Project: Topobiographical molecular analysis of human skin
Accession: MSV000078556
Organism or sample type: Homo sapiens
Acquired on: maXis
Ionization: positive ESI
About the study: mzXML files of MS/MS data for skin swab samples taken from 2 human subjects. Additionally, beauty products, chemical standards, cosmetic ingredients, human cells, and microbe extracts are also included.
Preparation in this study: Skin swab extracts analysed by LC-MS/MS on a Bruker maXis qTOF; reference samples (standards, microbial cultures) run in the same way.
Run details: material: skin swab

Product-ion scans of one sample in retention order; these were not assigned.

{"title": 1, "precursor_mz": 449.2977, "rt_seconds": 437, "peakList": [[201.041, 3.9], [229.146, 3.6], [264.106, 4.2], [277.096, 4.7], [347.322, 3.7], [350.257, 3.6], [353.314, 3.9], [365.342, 3.6], [369.298, 100.0], [370.302, 24.4], [371.307, 3.6], [411.294, 3.9], [431.352, 4.2], [435.370, 4.7]]}

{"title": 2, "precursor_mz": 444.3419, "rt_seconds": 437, "peakList": [[100.086, 6.2], [133.086, 10.8], [143.087, 9.3], [151.096, 24.7], [175.111, 6.2], [180.990, 6.2], [259.182, 7.2], [299.273, 7.2], [347.315, 100.0], [348.319, 22.2], [364.347, 8.2], [424.360, 7.2], [427.336, 8.5], [427.364, 10.1]]}

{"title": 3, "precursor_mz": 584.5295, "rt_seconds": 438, "peakList": [[133.086, 21.2], [177.113, 19.9], [221.138, 14.2], [285.278, 18.3], [286.277, 8.1], [309.190, 6.2], [327.203, 5.5], [329.303, 20.0], [371.226, 18.8], [372.238, 6.7], [523.417, 8.2], [567.446, 100.0], [568.449, 48.1], [569.455, 12.9]]}

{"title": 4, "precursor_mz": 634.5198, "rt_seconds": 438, "peakList": [[149.061, 73.3], [155.069, 80.0], [225.178, 86.7], [235.101, 86.7], [259.118, 76.6], [311.186, 76.6], [321.135, 100.0], [323.180, 80.0], [341.145, 80.0], [390.184, 76.6], [407.054, 76.6], [519.314, 93.3], [597.229, 76.6], [614.479, 86.7]]}

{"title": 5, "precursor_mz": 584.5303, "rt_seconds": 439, "peakList": [[133.086, 29.7], [177.112, 18.9], [221.139, 14.2], [241.251, 4.7], [265.164, 9.5], [285.278, 16.1], [286.283, 4.6], [309.192, 6.0], [329.305, 10.9], [353.219, 4.8], [371.229, 19.6], [567.445, 100.0], [568.450, 38.4], [569.451, 9.4]]}

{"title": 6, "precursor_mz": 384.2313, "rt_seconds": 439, "peakList": [[120.065, 10.2], [160.966, 8.0], [233.080, 10.2], [251.091, 15.1], [252.090, 10.2], [270.804, 8.0], [271.203, 8.3], [272.068, 100.0], [273.070, 18.8], [274.078, 9.6], [275.144, 8.0], [285.147, 7.7], [301.144, 10.5], [319.148, 8.9]]}

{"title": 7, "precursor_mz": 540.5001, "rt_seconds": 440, "peakList": [[133.086, 14.8], [177.113, 15.7], [197.226, 3.1], [221.138, 6.4], [241.253, 5.0], [265.164, 3.4], [285.279, 13.6], [327.201, 20.3], [329.305, 7.4], [435.367, 2.8], [479.395, 4.0], [523.421, 100.0], [524.425, 26.2], [525.428, 5.7]]}

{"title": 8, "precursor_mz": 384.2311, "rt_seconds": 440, "peakList": [[175.145, 21.8], [176.007, 20.9], [204.074, 23.6], [205.081, 31.8], [207.068, 22.7], [235.043, 20.9], [235.202, 21.8], [237.185, 20.9], [244.153, 23.6], [251.090, 24.5], [252.090, 36.3], [272.067, 100.0], [273.064, 60.0], [339.249, 21.8]]}

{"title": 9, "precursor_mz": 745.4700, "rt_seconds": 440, "peakList": [[117.096, 5.5], [209.979, 5.5], [251.096, 6.2], [297.143, 6.0], [382.932, 5.8], [383.286, 7.9], [384.194, 100.0], [385.197, 33.5], [386.202, 11.3], [402.206, 8.5], [431.273, 5.3], [477.264, 5.3], [598.444, 6.0], [743.645, 5.8]]}

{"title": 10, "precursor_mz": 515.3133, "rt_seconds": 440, "peakList": [[124.990, 24.8], [126.102, 26.7], [142.939, 100.0], [145.090, 25.7], [193.175, 23.8], [218.145, 24.8], [227.128, 25.7], [239.140, 23.8], [245.155, 28.7], [369.038, 26.7], [411.298, 36.6], [437.403, 34.7], [455.312, 34.7], [513.354, 69.3]]}

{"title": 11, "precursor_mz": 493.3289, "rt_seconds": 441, "peakList": [[133.084, 6.4], [177.113, 11.2], [197.223, 3.0], [221.135, 4.5], [241.251, 2.8], [283.174, 33.1], [285.279, 12.1], [329.303, 5.7], [391.345, 3.3], [413.324, 56.2], [414.328, 15.2], [435.364, 2.5], [479.393, 100.0], [480.395, 14.8]]}

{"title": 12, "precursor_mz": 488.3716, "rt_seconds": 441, "peakList": [[125.097, 3.1], [133.090, 8.8], [175.037, 3.1], [195.124, 6.5], [283.200, 3.1], [285.285, 5.9], [391.340, 100.0], [392.343, 21.7], [393.347, 11.1], [408.373, 6.2], [413.324, 3.5], [455.355, 4.2], [485.351, 3.1], [486.314, 4.7]]}

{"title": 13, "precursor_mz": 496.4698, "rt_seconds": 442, "peakList": [[133.085, 13.7], [177.111, 7.8], [221.137, 6.6], [241.257, 6.2], [265.165, 6.2], [283.176, 27.5], [285.277, 7.2], [329.299, 11.9], [413.325, 29.4], [414.328, 12.3], [415.323, 7.1], [479.393, 100.0], [480.396, 37.3], [481.392, 4.7]]}

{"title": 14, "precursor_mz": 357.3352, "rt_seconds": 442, "peakList": [[105.033, 28.6], [121.099, 13.7], [135.116, 12.5], [163.075, 100.0], [163.152, 7.6], [164.074, 14.9], [165.163, 10.3], [179.141, 9.3], [191.179, 8.6], [247.243, 22.3], [265.251, 49.1], [266.257, 13.0], [339.290, 31.8], [355.282, 7.8]]}

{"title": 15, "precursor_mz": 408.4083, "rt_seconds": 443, "peakList": [[127.149, 3.7], [133.086, 13.6], [141.159, 3.4], [151.094, 3.5], [177.112, 4.6], [178.119, 4.0], [195.123, 44.2], [196.126, 9.3], [259.242, 3.7], [285.279, 5.4], [319.190, 2.6], [391.341, 100.0], [392.343, 28.9], [393.351, 6.2]]}

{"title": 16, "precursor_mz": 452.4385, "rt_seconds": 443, "peakList": [[101.127, 5.2], [128.149, 4.8], [133.088, 22.0], [134.091, 7.0], [177.113, 9.3], [197.222, 10.8], [239.148, 23.5], [240.151, 10.4], [241.248, 4.7], [275.167, 4.8], [285.276, 5.9], [435.368, 100.0], [436.373, 32.6], [437.371, 6.3]]}

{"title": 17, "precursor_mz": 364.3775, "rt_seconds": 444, "peakList": [[107.072, 6.3], [127.147, 6.4], [133.085, 37.5], [134.090, 3.7], [139.150, 6.1], [151.096, 100.0], [152.100, 16.7], [153.103, 3.7], [197.226, 5.2], [243.098, 7.3], [244.100, 4.7], [285.280, 7.0], [347.315, 89.0], [348.320, 27.4]]}

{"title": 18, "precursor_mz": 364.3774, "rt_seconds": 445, "peakList": [[111.120, 8.7], [131.981, 7.7], [132.903, 9.0], [133.086, 42.8], [137.131, 10.6], [150.853, 8.4], [151.097, 100.0], [152.099, 13.8], [164.080, 11.9], [191.177, 8.0], [197.223, 13.8], [241.250, 12.2], [347.313, 68.8], [348.317, 27.0]]}

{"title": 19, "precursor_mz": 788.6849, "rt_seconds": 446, "peakList": [[173.153, 100.0], [174.156, 16.8], [175.132, 18.3], [176.147, 18.3], [231.198, 51.2], [231.784, 17.6], [234.179, 17.6], [258.117, 19.1], [365.133, 23.7], [475.342, 26.0], [554.260, 18.3], [733.314, 17.6], [784.422, 18.3], [784.745, 17.6]]}

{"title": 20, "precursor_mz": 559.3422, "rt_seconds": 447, "peakList": [[117.090, 24.2], [142.938, 100.0], [151.035, 32.6], [191.015, 24.2], [235.205, 28.4], [246.133, 41.0], [287.202, 25.3], [303.223, 36.8], [435.367, 26.3], [439.333, 26.3], [455.339, 55.8], [479.323, 26.3], [480.326, 31.6], [514.252, 26.3]]}

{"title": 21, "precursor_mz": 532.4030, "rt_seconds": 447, "peakList": [[119.090, 4.0], [120.089, 4.1], [177.113, 5.5], [195.137, 3.4], [239.147, 4.7], [263.118, 4.0], [406.265, 3.3], [435.367, 100.0], [436.372, 36.7], [452.393, 53.7], [453.398, 8.4], [457.348, 4.0], [508.833, 3.4], [529.347, 4.9]]}

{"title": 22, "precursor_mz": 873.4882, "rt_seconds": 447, "peakList": [[95.086, 3.1], [139.120, 3.2], [151.110, 3.1], [173.096, 3.1], [239.085, 3.5], [283.290, 3.1], [401.179, 3.4], [439.340, 11.5], [440.345, 8.2], [479.321, 4.3], [559.289, 100.0], [560.294, 21.7], [561.287, 11.9], [792.047, 3.5]]}

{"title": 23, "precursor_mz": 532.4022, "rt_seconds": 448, "peakList": [[219.056, 4.2], [239.145, 8.2], [250.180, 4.4], [300.967, 4.4], [329.309, 6.8], [398.813, 4.4], [435.280, 5.1], [435.369, 100.0], [436.371, 39.8], [437.377, 7.4], [438.390, 4.6], [452.395, 33.6], [453.391, 14.4], [457.345, 9.3]]}

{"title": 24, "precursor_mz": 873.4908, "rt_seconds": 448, "peakList": [[142.936, 4.2], [216.135, 3.9], [283.263, 6.1], [391.277, 4.8], [439.341, 11.4], [440.355, 5.0], [455.338, 5.1], [479.327, 5.8], [481.296, 4.0], [531.349, 6.4], [559.289, 100.0], [560.293, 25.7], [561.285, 12.6], [562.293, 6.5]]}

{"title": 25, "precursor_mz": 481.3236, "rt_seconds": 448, "peakList": [[106.071, 53.7], [110.060, 80.5], [138.089, 53.7], [141.116, 95.1], [142.938, 56.1], [162.066, 61.0], [172.103, 56.1], [218.036, 61.0], [233.157, 53.7], [237.078, 56.1], [247.232, 56.1], [348.310, 80.5], [465.381, 65.8], [466.385, 100.0]]}

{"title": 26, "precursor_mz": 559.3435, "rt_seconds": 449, "peakList": [[133.090, 35.5], [142.939, 79.7], [239.082, 46.8], [277.222, 36.7], [283.173, 63.3], [309.276, 62.0], [310.281, 82.3], [439.342, 51.9], [479.389, 100.0], [480.424, 34.2], [525.472, 58.2], [543.486, 46.8], [549.888, 38.0], [557.331, 39.2]]}

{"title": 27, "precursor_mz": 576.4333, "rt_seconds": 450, "peakList": [[261.110, 21.3], [262.114, 9.4], [283.173, 15.8], [309.277, 13.9], [337.104, 18.3], [338.108, 13.6], [340.180, 9.1], [365.139, 15.5], [366.139, 12.5], [479.393, 73.4], [480.401, 30.2], [481.394, 9.1], [496.420, 100.0], [497.424, 34.9]]}

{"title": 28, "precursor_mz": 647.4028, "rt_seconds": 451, "peakList": [[142.938, 16.3], [149.054, 11.8], [151.033, 13.1], [195.067, 18.4], [239.087, 29.0], [265.101, 24.5], [275.160, 11.8], [287.146, 12.2], [337.105, 100.0], [338.104, 15.9], [351.218, 11.8], [527.389, 36.3], [528.401, 24.5], [543.385, 11.4]]}

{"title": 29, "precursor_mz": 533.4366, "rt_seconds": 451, "peakList": [[109.103, 20.0], [121.102, 13.5], [133.085, 36.0], [269.253, 22.0], [275.190, 28.0], [309.278, 100.0], [310.278, 16.0], [398.769, 14.0], [471.285, 14.5], [524.869, 74.5], [527.345, 16.0], [527.849, 15.5], [531.317, 13.5], [531.354, 17.5]]}

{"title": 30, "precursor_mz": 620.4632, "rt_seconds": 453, "peakList": [[184.952, 3.5], [191.141, 4.5], [221.148, 5.7], [328.198, 3.5], [392.359, 4.6], [453.292, 3.8], [509.335, 3.8], [523.423, 41.1], [523.504, 4.8], [524.420, 12.9], [540.446, 100.0], [541.448, 29.5], [542.450, 11.8], [545.401, 18.9]]}
